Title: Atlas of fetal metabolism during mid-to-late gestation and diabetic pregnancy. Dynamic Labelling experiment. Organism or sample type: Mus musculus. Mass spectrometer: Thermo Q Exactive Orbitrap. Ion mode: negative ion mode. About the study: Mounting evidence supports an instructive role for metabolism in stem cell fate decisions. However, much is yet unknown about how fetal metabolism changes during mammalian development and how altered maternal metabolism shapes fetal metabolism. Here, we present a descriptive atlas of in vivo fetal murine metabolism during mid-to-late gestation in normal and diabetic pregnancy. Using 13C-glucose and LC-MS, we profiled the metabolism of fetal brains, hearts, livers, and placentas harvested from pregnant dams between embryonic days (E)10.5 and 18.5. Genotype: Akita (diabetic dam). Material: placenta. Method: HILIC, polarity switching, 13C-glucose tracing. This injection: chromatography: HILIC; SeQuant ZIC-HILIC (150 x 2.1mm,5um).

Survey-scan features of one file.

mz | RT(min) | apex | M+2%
205.051 | 8.84 | 4.2e4 | -
199.968 | 8.84 | 4.2e4 | -
159.028 | 8.84 | 4.0e4 | -
295.965 | 8.84 | 3.2e4 | -
421.074 | 8.84 | 2.4e4 | -
503.077 | 8.84 | 2.2e4 | -
298.876 | 8.84 | 2.1e4 | -
289.115 | 8.89 | 2.0e5 | -
405.100 | 8.89 | 1.6e5 | -
425.128 | 8.89 | 1.2e5 | -
221.065 | 8.89 | 1.2e5 | -
319.043 | 8.89 | 1.1e5 | 18
224.915 | 8.89 | 8.2e4 | -
443.139 | 8.89 | 6.2e4 | -
281.087 | 8.89 | 5.4e4 | -
271.104 | 8.89 | 4.6e4 | -
263.076 | 8.89 | 3.2e4 | -
119.033 | 8.89 | 1.8e4 | -
587.028 | 8.95 | 2.1e5 | -
426.063 | 8.95 | 1.0e5 | -
453.019 | 8.95 | 5.7e4 | -
685.004 | 8.95 | 5.2e4 | -
137.023 | 8.95 | 5.1e4 | -
539.137 | 8.95 | 4.8e4 | -
262.993 | 8.95 | 4.7e4 | -
706.986 | 8.95 | 4.6e4 | -
593.048 | 8.95 | 2.7e4 | -
273.061 | 8.95 | 2.5e4 | -
322.052 | 8.95 | 2.1e4 | -
215.055 | 8.95 | 2.0e4 | -
184.061 | 8.95 | 1.5e4 | -
156.102 | 8.95 | 1.4e4 | -
200.942 | 8.95 | 1.3e4 | -
267.957 | 8.95 | 1.3e4 | -
469.043 | 9.01 | 1.9e5 | -
304.060 | 9.01 | 1.7e5 | -
111.019 | 9.01 | 1.1e5 | -
132.029 | 9.01 | 1.0e5 | -
272.088 | 9.01 | 1.0e5 | -
402.079 | 9.01 | 1.0e5 | -
522.040 | 9.01 | 7.3e4 | -
609.009 | 9.01 | 6.6e4 | -
535.035 | 9.01 | 6.5e4 | -
589.001 | 9.01 | 6.1e4 | -
567.019 | 9.01 | 5.8e4 | -
545.038 | 9.01 | 5.4e4 | -
259.013 | 9.01 | 4.9e4 | -
296.007 | 9.01 | 4.7e4 | -
283.524 | 9.01 | 4.3e4 | -
285.030 | 9.01 | 3.9e4 | -
175.035 | 9.01 | 3.7e4 | -
260.909 | 9.01 | 1.4e4 | -
203.103 | 9.07 | 1.1e5 | -
258.991 | 9.07 | 5.9e4 | -
132.866 | 9.07 | 1.6e4 | -
536.067 | 9.12 | 1.6e5 | -
208.933 | 9.12 | 1.1e5 | -
286.911 | 9.12 | 5.5e4 | -
210.930 | 9.12 | 5.4e4 | -
351.056 | 9.12 | 5.1e4 | -
180.520 | 9.12 | 5.1e4 | -
282.084 | 9.12 | 4.5e4 | -
200.985 | 9.12 | 3.9e4 | -
503.990 | 9.12 | 3.6e4 | -
196.928 | 9.12 | 2.5e4 | -
288.908 | 9.12 | 2.2e4 | -
240.889 | 9.12 | 2.1e4 | -
307.994 | 9.12 | 1.5e4 | -
108.055 | 9.12 | 1.4e4 | -
72.008 | 9.12 | 1.2e4 | -
406.013 | 9.18 | 6.9e4 | -
378.980 | 9.18 | 4.2e4 | -
440.027 | 9.18 | 3.9e4 | -
263.041 | 9.18 | 2.3e4 | -
332.958 | 9.18 | 2.3e4 | -
125.899 | 9.18 | 1.2e4 | -
262.032 | 9.24 | 1.7e5 | -
209.029 | 9.24 | 1.2e5 | -
199.000 | 9.24 | 9.0e4 | -
336.999 | 9.24 | 7.3e4 | -
168.980 | 9.24 | 4.8e4 | -
414.976 | 9.24 | 4.4e4 | -
138.979 | 9.24 | 3.7e4 | -
160.961 | 9.24 | 2.8e4 | -
212.954 | 9.24 | 2.8e4 | -
343.063 | 9.24 | 1.5e4 | -
118.997 | 9.24 | 1.4e4 | -
390.980 | 9.24 | 1.4e4 | -
294.178 | 9.24 | 1.4e4 | -
238.928 | 9.24 | 1.3e4 | -
275.088 | 9.30 | 2.0e5 | -
549.950 | 9.30 | 1.4e5 | -
139.006 | 9.30 | 1.1e5 | -
349.053 | 9.30 | 8.6e4 | -
346.055 | 9.30 | 8.2e4 | -
189.087 | 9.30 | 5.9e4 | -
625.946 | 9.30 | 5.0e4 | -
647.927 | 9.30 | 4.7e4 | -
571.932 | 9.30 | 4.4e4 | -
323.027 | 9.30 | 4.1e4 | -
669.909 | 9.30 | 3.9e4 | -
318.093 | 9.30 | 3.9e4 | -
265.147 | 9.30 | 3.5e4 | -
73.913 | 9.30 | 3.2e4 | -
158.924 | 9.30 | 2.9e4 | -
411.088 | 9.30 | 2.8e4 | -
565.924 | 9.30 | 2.2e4 | -
231.086 | 9.30 | 1.6e4 | -
172.991 | 9.30 | 1.4e4 | -
140.985 | 9.30 | 1.2e4 | -
317.098 | 9.36 | 1.3e5 | -
307.150 | 9.36 | 9.8e4 | -
187.108 | 9.36 | 4.7e4 | -
424.976 | 9.36 | 4.1e4 | -
211.000 | 9.36 | 2.4e4 | -
593.914 | 9.36 | 2.3e4 | -
280.881 | 9.36 | 1.4e4 | -
142.997 | 9.36 | 1.1e4 | -
130.050 | 9.36 | 1.1e4 | -
102.055 | 9.41 | 1.8e5 | -
275.009 | 9.41 | 4.8e4 | -
243.061 | 9.41 | 3.3e4 | -
264.908 | 9.41 | 3.1e4 | -
293.981 | 9.41 | 3.0e4 | -
198.935 | 9.41 | 3.0e4 | -
304.900 | 9.41 | 2.3e4 | -
178.933 | 9.41 | 1.2e4 | -
253.085 | 9.41 | 1.2e4 | -
190.034 | 9.47 | 1.6e5 | -
162.959 | 9.47 | 1.2e5 | -
687.194 | 9.47 | 9.7e4 | -
73.914 | 9.47 | 6.2e4 | -
567.152 | 9.47 | 5.1e4 | -
204.912 | 9.47 | 5.1e4 | -
545.170 | 9.47 | 4.8e4 | -
587.181 | 9.47 | 4.5e4 | -
763.189 | 9.47 | 4.1e4 | -
288.083 | 9.47 | 4.1e4 | -
383.118 | 9.47 | 4.0e4 | -
589.134 | 9.47 | 3.7e4 | -
234.920 | 9.47 | 2.6e4 | -
268.924 | 9.47 | 2.0e4 | -
793.158 | 9.47 | 1.7e4 | -
807.153 | 9.47 | 1.7e4 | -
785.171 | 9.47 | 1.6e4 | -
74.025 | 9.47 | 1.4e4 | -
370.871 | 9.47 | 1.4e4 | -
141.054 | 9.47 | 9.4e3 | -
742.066 | 9.53 | 1.6e5 | -
281.003 | 9.53 | 9.1e4 | -
309.505 | 9.53 | 7.4e4 | -
244.905 | 9.53 | 4.8e4 | -
334.895 | 9.53 | 4.2e4 | -
277.924 | 9.53 | 2.9e4 | -
171.959 | 9.53 | 2.5e4 | -
280.902 | 9.53 | 2.2e4 | -
302.985 | 9.53 | 2.2e4 | -
237.931 | 9.53 | 2.0e4 | -
709.176 | 9.53 | 1.8e4 | -
377.982 | 9.53 | 1.5e4 | -
443.139 | 9.53 | 1.4e4 | -
360.887 | 9.53 | 1.3e4 | -
228.931 | 9.59 | 1.6e5 | -
173.956 | 9.59 | 1.1e5 | -
188.938 | 9.59 | 9.0e4 | -
155.946 | 9.59 | 7.5e4 | -
174.953 | 9.59 | 7.0e4 | -
274.140 | 9.59 | 6.9e4 | -
156.943 | 9.59 | 4.9e4 | -
294.903 | 9.59 | 4.4e4 | -
292.891 | 9.59 | 4.3e4 | -
233.923 | 9.59 | 3.3e4 | -
320.894 | 9.59 | 2.8e4 | -
767.243 | 9.59 | 2.8e4 | -
310.877 | 9.59 | 2.7e4 | -
229.045 | 9.59 | 2.1e4 | -
868.291 | 9.59 | 2.0e4 | -
298.912 | 9.59 | 1.9e4 | -
258.903 | 9.59 | 1.8e4 | -
170.100 | 9.59 | 1.7e4 | -
94.976 | 9.59 | 1.7e4 | -
350.869 | 9.59 | 1.7e4 | -
236.920 | 9.59 | 1.6e4 | -
312.913 | 9.59 | 1.5e4 | -
236.104 | 9.59 | 1.4e4 | -
220.917 | 9.59 | 1.3e4 | -
221.154 | 9.59 | 1.0e4 | -
206.966 | 9.65 | 7.7e4 | -
402.009 | 9.65 | 6.5e4 | -
337.043 | 9.65 | 4.4e4 | -
228.948 | 9.65 | 3.5e4 | -
156.954 | 9.65 | 1.6e4 | -
303.082 | 9.71 | 1.9e5 | -
285.072 | 9.71 | 1.4e5 | -
210.971 | 9.71 | 1.0e5 | -
366.925 | 9.71 | 6.7e4 | -
287.952 | 9.71 | 5.7e4 | -
270.938 | 9.71 | 3.5e4 | -
138.986 | 9.71 | 3.3e4 | -
209.975 | 9.71 | 2.8e4 | -
